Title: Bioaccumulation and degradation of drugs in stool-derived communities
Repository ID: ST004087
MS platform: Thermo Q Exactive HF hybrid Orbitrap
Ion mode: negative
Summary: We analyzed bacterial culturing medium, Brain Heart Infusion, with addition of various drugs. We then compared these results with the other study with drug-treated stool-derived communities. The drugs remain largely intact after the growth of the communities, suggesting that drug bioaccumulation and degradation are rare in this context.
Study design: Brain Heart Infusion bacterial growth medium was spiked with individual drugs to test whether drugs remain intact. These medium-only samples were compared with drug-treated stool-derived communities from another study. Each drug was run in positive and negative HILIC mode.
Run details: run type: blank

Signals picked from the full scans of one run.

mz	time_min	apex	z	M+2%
144.977	2.40	7.1e4	-	-
91.019	2.40	6.3e4	-	-
168.980	2.40	4.5e4	-	-
264.851	2.40	4.3e4	-	-
368.830	2.40	2.7e4	-	-
283.893	2.40	2.4e4	-	-
104.999	2.40	2.3e4	-	-
196.894	2.41	1.8e5	-	-
137.986	2.41	4.9e4	-	-
242.900	2.41	4.4e4	-	-
152.904	2.41	3.7e4	-	-
124.954	2.41	3.2e4	-	-
369.036	2.41	2.4e4	-	-
410.782	2.41	2.1e4	-	-
355.020	2.41	2.0e4	-	-
159.029	2.41	6.5e4	-	-
188.912	2.41	6.2e4	-	-
190.975	2.41	5.9e4	-	-
100.003	2.41	5.4e4	-	-
98.906	2.41	4.5e4	-	-
409.824	2.41	3.9e4	-	-
484.790	2.41	3.3e4	-	-
420.813	2.41	3.0e4	-	-
233.924	2.41	2.3e4	-	-
113.323	2.41	2.1e4	-	-
381.839	2.41	2.0e4	-	-
232.925	2.42	2.1e5	-	-
235.954	2.42	1.3e5	-	-
262.854	2.42	1.0e5	-	-
210.969	2.42	8.0e4	-	-
278.930	2.42	7.4e4	-	-
122.975	2.42	7.3e4	-	-
340.870	2.42	6.8e4	-	-
147.941	2.42	6.6e4	-	-
138.987	2.42	4.7e4	-	-
178.883	2.42	3.7e4	-	-
256.921	2.42	2.9e4	-	-
63.992	2.42	2.4e4	-	-
125.005	2.42	2.3e4	-	-
218.992	2.42	2.0e4	-	-
210.931	2.43	2.3e5	-	-
123.901	2.43	1.1e5	-	-
310.902	2.43	5.1e4	-	-
125.899	2.43	4.9e4	-	-
331.933	2.43	4.3e4	-	-
387.870	2.43	3.3e4	-	-
283.021	2.43	2.5e4	-	-
289.937	2.43	2.4e4	-	-
126.019	2.43	2.2e4	-	-
287.950	2.43	2.0e4	-	-
339.838	2.43	2.1e5	-	-
94.980	2.43	1.3e5	-	-
341.836	2.43	9.5e4	-	-
209.934	2.43	6.9e4	-	-
122.989	2.43	4.6e4	-	-
138.859	2.43	4.5e4	-	-
515.942	2.43	4.1e4	-	-
497.937	2.43	3.2e4	-	-
237.949	2.43	3.1e4	-	-
115.003	2.43	2.9e4	-	-
413.120	2.44	1.6e5	-	-
301.018	2.44	1.4e5	-	-
293.992	2.44	1.2e5	-	-
252.994	2.44	1.2e5	-	-
300.029	2.44	1.1e5	-	-
142.943	2.44	9.8e4	-	-
92.995	2.44	8.6e4	-	-
237.871	2.44	7.6e4	-	-
343.028	2.44	7.2e4	-	-
143.951	2.44	6.9e4	-	-
281.026	2.44	6.8e4	-	-
61.996	2.44	6.5e4	-	-
221.903	2.44	6.1e4	-	-
299.016	2.44	5.6e4	-	-
362.876	2.44	5.4e4	-	-
165.019	2.44	5.0e4	-	-
250.999	2.44	4.5e4	-	-
231.028	2.44	3.8e4	-	-
128.061	2.44	2.5e4	-	-
141.017	2.44	2.5e4	-	-
202.945	2.44	2.5e4	-	-
127.897	2.44	2.3e4	-	-
370.012	2.45	2.0e5	-	-
186.933	2.45	1.8e5	-	-
224.081	2.45	1.7e5	-	-
185.947	2.45	1.4e5	-	-
267.010	2.45	1.4e5	-	-
206.906	2.45	1.3e5	-	-
157.931	2.45	1.2e5	-	-
249.019	2.45	1.1e5	-	-
239.016	2.45	7.1e4	-	-
189.940	2.45	6.2e4	-	-
248.922	2.45	5.8e4	-	-
306.020	2.45	5.5e4	-	-
235.908	2.45	5.5e4	-	-
347.833	2.45	5.2e4	-	-
449.955	2.45	4.7e4	-	-
249.942	2.45	4.6e4	-	-
281.914	2.45	3.6e4	-	-
263.035	2.45	3.0e4	-	-
111.008	2.45	2.9e4	-	-
212.964	2.45	2.4e4	-	-
283.005	2.45	2.4e4	-	-
75.008	2.46	2.1e5	-	-
257.819	2.46	2.1e5	-	-
255.822	2.46	1.9e5	-	-
289.886	2.46	1.8e5	-	-
235.003	2.46	1.8e5	-	-
336.891	2.46	1.2e5	-	-
240.871	2.46	1.1e5	-	-
88.987	2.46	1.0e5	-	-
238.870	2.46	1.0e5	-	-
279.857	2.46	9.3e4	-	-
217.013	2.46	9.1e4	-	-
259.816	2.46	8.2e4	-	-
307.896	2.46	7.9e4	-	-
337.887	2.46	7.8e4	-	-
316.833	2.46	5.4e4	-	-
265.014	2.46	5.3e4	-	-
171.007	2.46	4.4e4	-	-
215.033	2.46	4.4e4	-	-
281.854	2.46	4.4e4	-	-
349.830	2.46	4.3e4	-	-
132.029	2.46	4.1e4	-	-
297.823	2.46	2.9e4	-	-
199.022	2.46	2.6e4	-	-
147.029	2.46	2.6e4	-	-
98.938	2.46	2.1e5	-	-
265.851	2.46	1.7e5	-	-
219.845	2.46	1.2e5	-	-
172.830	2.46	1.2e5	-	-
229.874	2.46	1.1e5	-	-
267.848	2.46	9.8e4	-	-
221.842	2.46	7.7e4	-	-
390.838	2.46	6.9e4	-	-
333.896	2.46	6.8e4	-	-
103.003	2.46	6.6e4	-	-
422.791	2.46	4.8e4	-	-
256.888	2.46	4.3e4	-	-
236.870	2.46	4.2e4	-	-
78.958	2.46	4.2e4	-	-
201.957	2.46	3.8e4	-	-
313.838	2.46	3.6e4	-	-
259.909	2.46	3.6e4	-	-
348.859	2.46	2.5e4	-	-
170.833	2.47	2.0e5	-	-
317.880	2.47	9.4e4	-	-
275.880	2.47	8.7e4	-	-
218.853	2.47	7.4e4	-	-
211.885	2.47	5.4e4	-	-
277.877	2.47	5.0e4	-	-
97.930	2.47	4.5e4	-	-
196.921	2.47	3.5e4	-	-
159.892	2.47	3.4e4	-	-
76.969	2.47	2.6e4	-	-
239.903	2.48	1.9e5	-	-
197.909	2.48	1.9e5	-	-
168.836	2.48	1.6e5	-	-
174.956	2.48	1.5e5	-	-
199.851	2.48	1.3e5	-	-
178.903	2.48	1.3e5	-	-
217.854	2.48	1.2e5	-	-
100.925	2.48	1.1e5	-	-
148.918	2.48	1.1e5	-	-
271.897	2.48	1.1e5	-	-
90.933	2.48	1.0e5	-	-
277.828	2.48	8.9e4	-	-
200.858	2.48	8.9e4	-	-
112.998	2.48	8.8e4	-	-
224.908	2.48	8.2e4	-	-
338.859	2.48	7.4e4	-	-
234.872	2.48	7.2e4	-	-
161.913	2.48	6.7e4	-	-
240.945	2.48	6.7e4	-	-
143.915	2.48	6.1e4	-	-
440.795	2.48	5.4e4	-	-
257.857	2.48	5.0e4	-	-
311.834	2.48	4.7e4	-	-
198.988	2.48	4.3e4	-	-
506.772	2.48	3.9e4	-	-
233.924	2.48	3.7e4	-	-
362.779	2.48	3.7e4	-	-
406.846	2.48	3.6e4	-	-
453.860	2.48	3.2e4	-	-
290.885	2.48	3.1e4	-	-
114.935	2.48	3.0e4	-	-
119.907	2.48	2.8e4	-	-
68.473	2.48	2.4e4	-	-
146.922	2.48	2.2e5	-	-
372.808	2.48	2.0e5	1	-
294.831	2.48	2.0e5	-	-
300.912	2.48	7.1e4	-	-
214.859	2.48	6.8e4	-	-
148.938	2.48	6.2e4	-	-
236.953	2.48	6.2e4	-	-
102.937	2.48	5.9e4	-	-
171.946	2.48	4.9e4	-	-
84.008	2.48	4.7e4	-	-
169.834	2.48	4.7e4	-	-
295.831	2.48	4.5e4	-	-
89.925	2.48	3.9e4	-	-
200.851	2.48	3.7e4	-	-
135.902	2.48	3.1e4	-	-
135.894	2.49	1.9e5	-	-
403.878	2.49	1.2e5	-	-
146.927	2.49	7.3e4	-	-
176.895	2.49	6.0e4	-	-
202.929	2.49	5.9e4	-	-
238.836	2.49	4.7e4	-	-
175.908	2.49	3.6e4	-	-
147.066	2.49	3.4e4	-	-
474.834	2.49	3.2e4	-	-
126.030	2.49	3.2e4	-	-
100.967	2.49	3.0e4	-	-
144.977	2.50	1.5e5	-	-
173.957	2.50	1.0e5	-	-
202.997	2.50	8.9e4	-	-
264.882	2.50	7.1e4	-	-
472.834	2.50	6.0e4	-	-
276.887	2.50	5.4e4	-	-
174.828	2.50	5.3e4	-	-
316.875	2.50	5.3e4	-	-
242.873	2.50	4.7e4	-	-
192.066	2.50	4.7e4	-	-
291.896	2.50	4.4e4	-	-
238.913	2.50	4.3e4	-	-
234.921	2.50	4.2e4	-	-
308.933	2.50	4.0e4	-	-
100.951	2.50	2.2e5	-	-
118.932	2.50	1.2e5	-	-
288.947	2.50	8.6e4	-	-
242.943	2.50	6.8e4	-	-
149.007	2.50	6.5e4	-	-
159.066	2.50	6.3e4	-	-
184.007	2.50	5.5e4	-	-
290.943	2.50	4.7e4	-	-
84.938	2.50	4.3e4	-	-
128.061	2.50	3.6e4	-	-
220.960	2.50	3.5e4	-	-
164.035	2.50	3.3e4	-	-
149.024	2.50	3.2e4	-	-
154.947	2.51	9.0e4	-	-
185.006	2.51	8.2e4	-	-
119.946	2.51	8.1e4	-	-
351.868	2.51	7.3e4	-	-
95.975	2.51	7.0e4	-	-
174.887	2.51	6.2e4	-	-
156.975	2.51	4.8e4	-	-
353.896	2.51	4.6e4	-	-
290.894	2.51	3.9e4	-	-
163.039	2.51	2.7e4	-	-
270.888	2.51	2.6e4	-	-
255.880	2.52	1.8e5	-	-
272.053	2.52	1.2e5	-	-
104.953	2.52	1.1e5	-	-
340.040	2.52	9.6e4	-	-
408.028	2.52	9.0e4	-	-
256.921	2.52	5.1e4	-	-
375.878	2.52	4.5e4	-	-
300.932	2.52	4.4e4	-	-
219.963	2.52	4.2e4	-	-
162.982	2.52	3.4e4	-	-
132.029	2.52	3.1e4	-	-
162.930	2.52	2.7e4	-	-
332.922	2.52	1.0e5	-	-
119.924	2.52	1.0e5	-	-
264.935	2.52	8.0e4	-	-
254.926	2.52	7.8e4	-	-
384.862	2.52	5.2e4	-	-
324.908	2.52	5.1e4	-	-
89.940	2.52	4.6e4	-	-
308.916	2.52	4.5e4	-	-
206.749	2.52	2.2e4	-	-
306.919	2.53	1.5e5	-	-
238.932	2.53	1.2e5	-	-
137.024	2.53	1.2e5	-	-
374.907	2.53	1.0e5	-	-
133.923	2.53	8.6e4	-	-
442.894	2.53	8.3e4	-	-
468.897	2.53	8.0e4	-	-
322.914	2.53	7.3e4	-	-
185.916	2.53	6.5e4	-	-
306.823	2.53	5.5e4	-	-
544.003	2.53	4.4e4	-	-
392.895	2.53	4.0e4	-	-
240.929	2.53	3.9e4	-	-
374.811	2.53	3.8e4	-	-
62.241	2.53	3.1e4	-	-
62.240	2.53	3.1e4	-	-
386.861	2.53	2.9e4	-	-
182.977	2.53	2.9e4	-	-
314.932	2.53	2.5e4	-	-
128.928	2.54	1.3e5	-	-
274.884	2.54	8.6e4	-	-
400.909	2.54	7.1e4	-	-
187.108	2.54	5.8e4	-	-
395.894	2.54	4.9e4	-	-
83.930	2.54	4.1e4	-	-
178.050	2.54	3.2e4	-	-
160.061	2.54	2.2e4	-	-
312.836	2.55	2.1e5	-	-
252.903	2.55	1.7e5	-	-
330.899	2.55	9.7e4	-	-
90.987	2.55	6.5e4	-	-
604.873	2.55	4.5e4	-	-
534.862	2.55	3.9e4	-	-
458.889	2.55	3.3e4	-	-
371.901	2.55	2.3e4	-	-
320.891	2.55	2.3e5	-	-
410.860	2.55	1.9e5	1	-
114.989	2.55	1.1e5	-	-
536.885	2.55	7.3e4	-	-
209.122	2.55	5.0e4	-	-
390.902	2.55	4.5e4	-	-
436.879	2.55	4.4e4	-	-
666.842	2.55	4.2e4	-	-
196.022	2.55	3.8e4	-	-
182.921	2.55	3.1e4	-	-
310.842	2.55	2.5e4	-	-
131.054	2.55	2.3e4	-	-
444.892	2.55	2.1e4	-	-
656.886	2.56	1.9e5	-	-
462.879	2.56	1.9e5	-	-
342.873	2.56	1.6e5	1	-
530.866	2.56	1.1e5	-	-
724.874	2.56	1.1e5	-	-
532.867	2.56	1.1e5	-	-
598.854	2.56	8.4e4	-	-
792.862	2.56	7.5e4	-	-
546.836	2.56	7.4e4	-	-
84.990	2.56	7.2e4	-	-
600.855	2.56	7.1e4	-	-
91.004	2.56	6.4e4	-	-
510.882	2.56	6.1e4	-	-
105.018	2.56	4.8e4	-	-
401.926	2.56	4.3e4	-	-
327.906	2.56	4.0e4	-	-
348.886	2.56	3.6e4	-	-
79.237	2.56	2.6e4	-	-
464.879	2.57	1.5e5	-	-
398.886	2.57	1.2e5	-	-
388.879	2.57	1.1e5	-	-
478.848	2.57	1.0e5	-	-
333.938	2.57	7.6e4	-	-
466.874	2.57	7.3e4	-	-
225.061	2.57	7.2e4	-	-
86.985	2.57	7.2e4	-	-
229.156	2.57	6.7e4	-	-
469.913	2.57	5.9e4	-	-
142.995	2.57	5.5e4	-	-
128.009	2.57	3.8e4	-	-
128.062	2.57	2.6e4	-	-
108.045	2.57	2.2e4	-	-
293.049	2.57	6.3e4	-	-
115.915	2.57	5.8e4	-	-
265.951	2.57	4.5e4	-	-
504.937	2.57	3.9e4	-	-
291.967	2.57	3.8e4	-	-
503.882	2.57	3.8e4	-	-
175.930	2.57	2.2e4	-	-
232.987	2.58	1.6e5	-	-
300.974	2.58	1.5e5	-	-
368.961	2.58	9.1e4	-	-
435.894	2.58	7.3e4	-	-
155.991	2.58	6.9e4	-	-
436.949	2.58	5.9e4	-	-
201.859	2.58	2.5e4	-	-
156.030	2.58	2.5e4	-	-
135.010	2.58	2.2e4	-	-
157.086	2.58	2.2e4	-	-
97.011	2.59	2.2e5	-	-
90.987	2.59	1.0e5	-	-
164.999	2.59	7.5e4	-	-
378.917	2.59	5.5e4	-	-
171.931	2.59	5.4e4	-	-
85.946	2.59	3.6e4	-	-
244.849	2.59	3.6e4	-	-
406.846	2.59	3.4e4	-	-
215.032	2.59	3.4e4	-	-
368.908	2.59	3.0e4	-	-
110.024	2.59	2.5e4	-	-
92.928	2.59	2.4e4	-	-
356.825	2.59	2.0e4	-	-
256.846	2.59	1.6e5	-	-
174.926	2.59	1.3e5	-	-
280.898	2.59	7.4e4	-	-
100.925	2.59	6.5e4	-	-
130.992	2.59	6.1e4	-	-
242.942	2.59	5.3e4	-	-
100.936	2.59	5.1e4	-	-
354.829	2.59	4.9e4	-	-
165.894	2.59	4.6e4	-	-
310.930	2.59	4.3e4	-	-
422.816	2.59	3.1e4	-	-
111.007	2.59	2.3e4	-	-
160.935	2.60	1.9e5	-	-
201.906	2.60	1.4e5	-	-
163.897	2.60	9.7e4	-	-
262.912	2.60	8.3e4	-	-
147.926	2.60	7.4e4	-	-
